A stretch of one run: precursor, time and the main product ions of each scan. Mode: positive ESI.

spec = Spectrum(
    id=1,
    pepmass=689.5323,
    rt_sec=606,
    mz_array=np.array([230.2462, 258.2837, 307.2677, 367.1897, 537.8312, 686.4584, 686.9590, 687.4618, 687.9576, 689.5315]),
    intensity_array=np.array([1, 1, 1, 1, 1, 11, 10, 4, 2, 100])
)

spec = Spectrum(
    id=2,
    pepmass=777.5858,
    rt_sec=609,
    mz_array=np.array([200.2393, 230.2471, 307.2561, 311.1273, 339.1559, 611.4439, 612.4491, 774.5157, 775.5711, 777.5849]),
    intensity_array=np.array([3, 3, 2, 3, 3, 6, 5, 6, 3, 100])
)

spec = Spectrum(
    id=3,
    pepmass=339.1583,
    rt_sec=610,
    mz_array=np.array([86.0600, 128.1067, 142.9375, 172.1697, 200.2377, 337.1038, 339.1594]),
    intensity_array=np.array([82, 41, 100, 100, 58, 28, 64])
)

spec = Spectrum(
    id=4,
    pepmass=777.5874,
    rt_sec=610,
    mz_array=np.array([200.2379, 230.2478, 307.2667, 311.1242, 367.1886, 611.4460, 612.4563, 774.5185, 775.5615, 777.5862]),
    intensity_array=np.array([3, 2, 2, 4, 4, 7, 2, 2, 5, 100])
)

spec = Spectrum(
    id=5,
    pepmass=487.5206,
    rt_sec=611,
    mz_array=np.array([200.2389, 212.2392, 230.2484, 231.2513, 258.2798, 259.2833]),
    intensity_array=np.array([4, 5, 100, 12, 84, 19])
)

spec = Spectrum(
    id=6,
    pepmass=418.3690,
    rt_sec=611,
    mz_array=np.array([149.0237, 150.0272, 415.4721, 416.4264, 418.3688]),
    intensity_array=np.array([46, 7, 4, 20, 100])
)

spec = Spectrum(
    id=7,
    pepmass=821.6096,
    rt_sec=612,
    mz_array=np.array([200.2385, 230.2489, 311.1214, 339.1537, 819.6125, 821.6101]),
    intensity_array=np.array([4, 1, 2, 1, 2, 100])
)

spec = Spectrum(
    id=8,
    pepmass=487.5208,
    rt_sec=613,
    mz_array=np.array([230.2486, 231.2510, 258.2798, 259.2838]),
    intensity_array=np.array([78, 12, 100, 15])
)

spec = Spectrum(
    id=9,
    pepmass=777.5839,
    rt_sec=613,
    mz_array=np.array([200.2404, 258.2788, 339.1561, 367.1923, 497.3406, 498.3765, 611.4573, 775.5884, 777.5836]),
    intensity_array=np.array([2, 2, 2, 2, 4, 1, 1, 8, 100])
)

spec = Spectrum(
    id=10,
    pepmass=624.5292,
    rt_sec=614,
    mz_array=np.array([477.9891, 540.0058, 622.0286]),
    intensity_array=np.array([5, 11, 100])
)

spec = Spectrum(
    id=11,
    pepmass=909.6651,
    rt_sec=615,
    mz_array=np.array([264.2423, 307.2632, 327.1986, 328.2019, 629.4244, 630.4212, 907.6461, 909.6628]),
    intensity_array=np.array([1, 1, 1, 1, 2, 1, 1, 100])
)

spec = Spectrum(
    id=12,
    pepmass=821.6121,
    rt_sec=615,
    mz_array=np.array([541.3709, 542.3767, 819.5989, 821.6103]),
    intensity_array=np.array([6, 2, 1, 100])
)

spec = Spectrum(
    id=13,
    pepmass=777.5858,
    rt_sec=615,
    mz_array=np.array([200.2363, 412.4547, 497.3467, 498.3495, 499.3532, 611.4467, 612.4422, 775.5300, 775.5800, 777.5847]),
    intensity_array=np.array([2, 1, 9, 3, 1, 2, 1, 1, 2, 100])
)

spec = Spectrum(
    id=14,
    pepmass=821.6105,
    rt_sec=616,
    mz_array=np.array([541.3711, 542.3781, 821.6107]),
    intensity_array=np.array([5, 2, 100])
)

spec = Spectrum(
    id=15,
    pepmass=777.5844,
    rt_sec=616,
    mz_array=np.array([200.2373, 497.3450, 498.3471, 499.3502, 775.5825, 777.5852]),
    intensity_array=np.array([2, 10, 3, 1, 1, 100])
)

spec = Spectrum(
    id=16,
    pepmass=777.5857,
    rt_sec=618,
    mz_array=np.array([200.2376, 479.3365, 497.3453, 498.3482, 499.3528, 775.5646, 777.5848]),
    intensity_array=np.array([3, 1, 12, 3, 1, 1, 100])
)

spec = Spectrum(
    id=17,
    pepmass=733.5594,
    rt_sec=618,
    mz_array=np.array([435.3100, 453.3195, 454.3218, 733.5588]),
    intensity_array=np.array([1, 24, 6, 100])
)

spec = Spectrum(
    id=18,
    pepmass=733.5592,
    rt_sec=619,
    mz_array=np.array([435.3092, 453.3194, 454.3235, 455.3269, 733.5588]),
    intensity_array=np.array([2, 29, 8, 1, 100])
)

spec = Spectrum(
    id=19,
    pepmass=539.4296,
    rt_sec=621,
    mz_array=np.array([230.2485, 258.2799, 281.2918, 282.2790, 283.2863, 311.1247, 339.1577, 539.4314]),
    intensity_array=np.array([7, 11, 5, 20, 6, 6, 5, 100])
)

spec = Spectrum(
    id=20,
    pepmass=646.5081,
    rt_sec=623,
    mz_array=np.array([200.2383, 230.2469, 311.1260, 339.1560, 365.2674, 366.2676, 646.5109]),
    intensity_array=np.array([4, 4, 4, 5, 96, 22, 100])
)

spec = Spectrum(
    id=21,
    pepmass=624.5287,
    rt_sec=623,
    mz_array=np.array([477.9893, 540.0058, 622.0287]),
    intensity_array=np.array([4, 11, 100])
)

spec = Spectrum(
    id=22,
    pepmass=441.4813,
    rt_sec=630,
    mz_array=np.array([198.2213, 212.2348, 214.2539, 228.2309, 230.2489, 240.2691, 244.2655, 268.3004, 394.4356, 441.4814]),
    intensity_array=np.array([21, 14, 100, 35, 11, 19, 12, 17, 12, 37])
)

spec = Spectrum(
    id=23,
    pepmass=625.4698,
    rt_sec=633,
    mz_array=np.array([477.9866, 540.0054, 558.0150, 622.0284, 623.0328]),
    intensity_array=np.array([4, 13, 5, 100, 24])
)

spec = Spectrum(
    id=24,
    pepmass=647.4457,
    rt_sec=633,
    mz_array=np.array([127.0387, 200.2383, 214.2529, 230.2471, 311.1222, 339.1613, 367.1911, 647.4460]),
    intensity_array=np.array([6, 4, 6, 11, 7, 5, 2, 100])
)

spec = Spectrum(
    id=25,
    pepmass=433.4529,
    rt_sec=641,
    mz_array=np.array([165.0934, 200.2391, 237.2323, 265.2673, 430.4424, 431.4455, 433.4521]),
    intensity_array=np.array([3, 3, 5, 5, 64, 30, 100])
)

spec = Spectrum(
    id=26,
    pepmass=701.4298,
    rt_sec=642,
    mz_array=np.array([200.2415, 230.2481, 231.2538, 311.1263, 367.1798, 440.4843, 647.4326, 698.4838, 698.9861, 701.4313]),
    intensity_array=np.array([4, 15, 4, 3, 4, 4, 5, 5, 8, 100])
)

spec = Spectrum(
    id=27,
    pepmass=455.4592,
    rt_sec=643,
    mz_array=np.array([187.0394, 228.2266, 230.2489, 256.2654, 257.2712, 394.4054, 395.4091, 452.4833, 453.4890]),
    intensity_array=np.array([4, 5, 77, 18, 7, 100, 33, 52, 34])
)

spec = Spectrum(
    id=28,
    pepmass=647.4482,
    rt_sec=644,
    mz_array=np.array([142.9388, 200.2375, 214.2530, 230.2486, 258.2789, 311.1240, 339.1579, 387.1753, 537.2695, 647.4498]),
    intensity_array=np.array([5, 6, 9, 12, 14, 10, 5, 4, 6, 100])
)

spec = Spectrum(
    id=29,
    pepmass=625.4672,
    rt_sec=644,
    mz_array=np.array([477.9898, 540.0053, 558.0168, 622.0283, 623.0318]),
    intensity_array=np.array([5, 13, 4, 100, 25])
)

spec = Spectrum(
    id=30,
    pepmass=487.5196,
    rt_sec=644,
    mz_array=np.array([200.2385, 212.2360, 230.2481, 231.2514, 240.2694, 258.2798, 259.2815, 416.3551, 484.4759]),
    intensity_array=np.array([13, 5, 100, 13, 4, 88, 18, 5, 5])
)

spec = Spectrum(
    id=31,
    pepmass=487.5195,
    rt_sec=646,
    mz_array=np.array([200.2391, 230.2485, 231.2490, 240.2727, 258.2793, 259.2819, 485.3782]),
    intensity_array=np.array([9, 90, 18, 7, 100, 16, 5])
)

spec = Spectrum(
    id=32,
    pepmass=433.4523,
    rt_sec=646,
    mz_array=np.array([237.2351, 265.2658, 430.4418, 431.4448, 433.4527]),
    intensity_array=np.array([4, 5, 93, 57, 100])
)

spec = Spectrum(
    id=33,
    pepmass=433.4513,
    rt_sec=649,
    mz_array=np.array([230.2511, 430.4409, 431.4451, 433.4520]),
    intensity_array=np.array([8, 100, 60, 63])
)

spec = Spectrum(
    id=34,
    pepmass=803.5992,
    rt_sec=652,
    mz_array=np.array([200.2291, 311.1285, 426.4741, 637.4705, 639.4769, 801.5439, 803.6024]),
    intensity_array=np.array([3, 2, 3, 2, 11, 2, 100])
)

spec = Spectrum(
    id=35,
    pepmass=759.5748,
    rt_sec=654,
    mz_array=np.array([200.2372, 230.2478, 307.2631, 595.4556, 756.4893, 756.9891, 757.5365, 759.5750]),
    intensity_array=np.array([1, 1, 1, 1, 1, 1, 1, 100])
)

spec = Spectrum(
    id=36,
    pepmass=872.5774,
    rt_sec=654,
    mz_array=np.array([87.0461, 99.0838, 177.1163, 200.2351, 308.2654, 417.2466, 475.2837, 591.3628, 649.4160, 872.5753]),
    intensity_array=np.array([8, 5, 5, 10, 5, 5, 6, 6, 7, 100])
)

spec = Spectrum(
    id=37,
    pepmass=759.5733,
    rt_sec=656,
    mz_array=np.array([200.2386, 214.2568, 230.2544, 307.2648, 339.1599, 595.4541, 756.4963, 756.9912, 757.5405, 759.5743]),
    intensity_array=np.array([4, 2, 4, 3, 2, 2, 3, 3, 4, 100])
)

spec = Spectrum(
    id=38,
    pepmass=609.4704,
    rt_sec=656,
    mz_array=np.array([200.2387, 214.2526, 230.2477, 231.2549, 258.2823, 311.1276, 440.4802, 609.4703]),
    intensity_array=np.array([4, 5, 20, 5, 4, 4, 7, 100])
)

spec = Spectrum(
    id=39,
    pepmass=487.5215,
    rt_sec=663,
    mz_array=np.array([200.2363, 230.2479, 231.2523, 240.2690, 258.2792, 259.2818]),
    intensity_array=np.array([4, 96, 13, 4, 100, 20])
)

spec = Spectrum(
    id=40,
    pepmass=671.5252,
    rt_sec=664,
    mz_array=np.array([230.2475, 240.2708, 258.2829, 440.4830, 441.4861, 442.4871, 629.3738, 630.3749, 668.5208, 671.5217]),
    intensity_array=np.array([14, 9, 9, 100, 26, 7, 62, 26, 15, 78])
)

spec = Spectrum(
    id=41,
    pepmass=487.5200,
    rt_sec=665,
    mz_array=np.array([200.2385, 212.2371, 230.2482, 231.2527, 240.2686, 258.2800, 259.2821]),
    intensity_array=np.array([4, 5, 98, 15, 6, 100, 20])
)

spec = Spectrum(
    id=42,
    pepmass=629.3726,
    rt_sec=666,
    mz_array=np.array([142.9404, 200.2388, 230.2491, 258.2818, 311.1248, 339.1537, 627.5273, 629.3749]),
    intensity_array=np.array([7, 14, 15, 10, 8, 14, 8, 100])
)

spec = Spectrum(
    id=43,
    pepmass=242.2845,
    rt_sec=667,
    mz_array=np.array([182.1904, 240.2692, 242.2852]),
    intensity_array=np.array([3, 39, 100])
)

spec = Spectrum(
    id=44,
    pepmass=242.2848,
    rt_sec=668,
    mz_array=np.array([182.1932, 240.2692, 242.2840]),
    intensity_array=np.array([2, 38, 100])
)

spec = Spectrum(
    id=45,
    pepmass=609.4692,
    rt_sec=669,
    mz_array=np.array([200.2368, 214.2517, 230.2485, 231.2529, 609.4698]),
    intensity_array=np.array([1, 1, 6, 1, 100])
)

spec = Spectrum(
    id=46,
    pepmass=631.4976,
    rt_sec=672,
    mz_array=np.array([230.2478, 418.2523, 474.3142, 475.3173, 530.3769, 531.3801, 586.4392, 587.4403, 588.4504, 628.7596]),
    intensity_array=np.array([31, 16, 100, 26, 93, 32, 87, 38, 9, 12])
)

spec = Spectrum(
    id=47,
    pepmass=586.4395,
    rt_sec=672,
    mz_array=np.array([362.1880, 418.2503, 419.2531, 427.2541, 428.2566, 474.3149, 475.3144, 530.3765, 531.3767, 586.4354]),
    intensity_array=np.array([10, 26, 8, 21, 8, 100, 28, 39, 19, 19])
)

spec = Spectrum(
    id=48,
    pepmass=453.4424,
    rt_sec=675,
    mz_array=np.array([200.2379, 214.2517, 230.2481, 238.2171, 256.2618, 266.2498, 267.2521, 392.3855, 393.3996, 394.4054]),
    intensity_array=np.array([13, 7, 8, 8, 14, 100, 26, 9, 18, 12])
)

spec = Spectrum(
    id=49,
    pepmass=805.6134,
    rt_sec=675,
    mz_array=np.array([200.2393, 263.2386, 307.2612, 802.8577, 803.5298, 803.5939, 803.7735, 803.8606, 804.0222, 805.6174]),
    intensity_array=np.array([2, 1, 5, 1, 21, 3, 2, 23, 2, 100])
)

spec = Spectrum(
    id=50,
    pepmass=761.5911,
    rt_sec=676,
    mz_array=np.array([200.2455, 230.2563, 258.2799, 307.2661, 355.0723, 595.4891, 759.5032, 759.5895, 759.8298, 761.5900]),
    intensity_array=np.array([1, 1, 2, 1, 1, 3, 5, 5, 4, 100])
)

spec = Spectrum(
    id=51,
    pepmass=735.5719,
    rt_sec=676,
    mz_array=np.array([200.2423, 230.2496, 258.2773, 667.5078, 733.5107, 735.5730]),
    intensity_array=np.array([4, 4, 3, 2, 4, 100])
)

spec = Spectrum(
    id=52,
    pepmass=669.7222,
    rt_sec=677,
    mz_array=np.array([200.2395, 230.2472, 240.2689, 440.4836, 441.4876, 442.4934, 501.3947, 667.5135]),
    intensity_array=np.array([4, 11, 7, 100, 30, 6, 5, 13])
)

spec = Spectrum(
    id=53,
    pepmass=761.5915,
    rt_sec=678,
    mz_array=np.array([200.2349, 258.2870, 307.2598, 311.1276, 479.3369, 759.4996, 759.5755, 759.8347, 760.0112, 761.5903]),
    intensity_array=np.array([1, 1, 1, 1, 1, 6, 5, 6, 1, 100])
)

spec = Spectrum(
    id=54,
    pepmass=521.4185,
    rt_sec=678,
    mz_array=np.array([142.9382, 200.2397, 230.2457, 242.2805, 339.1557, 477.4167, 506.5281, 521.4162]),
    intensity_array=np.array([4, 7, 8, 6, 3, 4, 5, 100])
)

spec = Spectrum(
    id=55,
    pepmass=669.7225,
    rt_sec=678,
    mz_array=np.array([200.2390, 230.2501, 240.2720, 440.4828, 441.4884, 442.4947, 667.4065, 667.5112]),
    intensity_array=np.array([4, 9, 7, 100, 38, 5, 5, 17])
)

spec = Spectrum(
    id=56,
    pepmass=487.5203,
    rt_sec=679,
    mz_array=np.array([230.2489, 231.2522, 258.2796, 259.2824]),
    intensity_array=np.array([100, 16, 98, 19])
)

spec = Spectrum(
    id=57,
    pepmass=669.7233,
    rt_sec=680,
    mz_array=np.array([200.2350, 230.2486, 240.2695, 440.4831, 441.4858, 442.4932, 667.4390, 667.5127]),
    intensity_array=np.array([4, 13, 6, 100, 33, 8, 6, 56])
)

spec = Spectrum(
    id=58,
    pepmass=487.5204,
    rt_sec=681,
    mz_array=np.array([230.2481, 231.2514, 258.2796, 259.2829]),
    intensity_array=np.array([88, 17, 100, 17])
)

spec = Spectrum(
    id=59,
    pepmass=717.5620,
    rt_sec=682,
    mz_array=np.array([200.2388, 212.2364, 230.2486, 258.2827, 497.2823, 715.4615, 715.5062, 715.5674, 715.8019, 717.5634]),
    intensity_array=np.array([1, 1, 4, 1, 1, 2, 2, 2, 3, 100])
)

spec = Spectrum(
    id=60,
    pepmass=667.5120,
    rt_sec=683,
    mz_array=np.array([200.2399, 230.2499, 240.2698, 440.4830, 441.4880, 667.5118]),
    intensity_array=np.array([4, 7, 6, 78, 19, 100])
)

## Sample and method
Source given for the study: food metagenome
MS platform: maXis
Extract: ethanol-water (9:1)
Method: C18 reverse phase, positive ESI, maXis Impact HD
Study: GFOP - Food - Plate1-26;28
Repository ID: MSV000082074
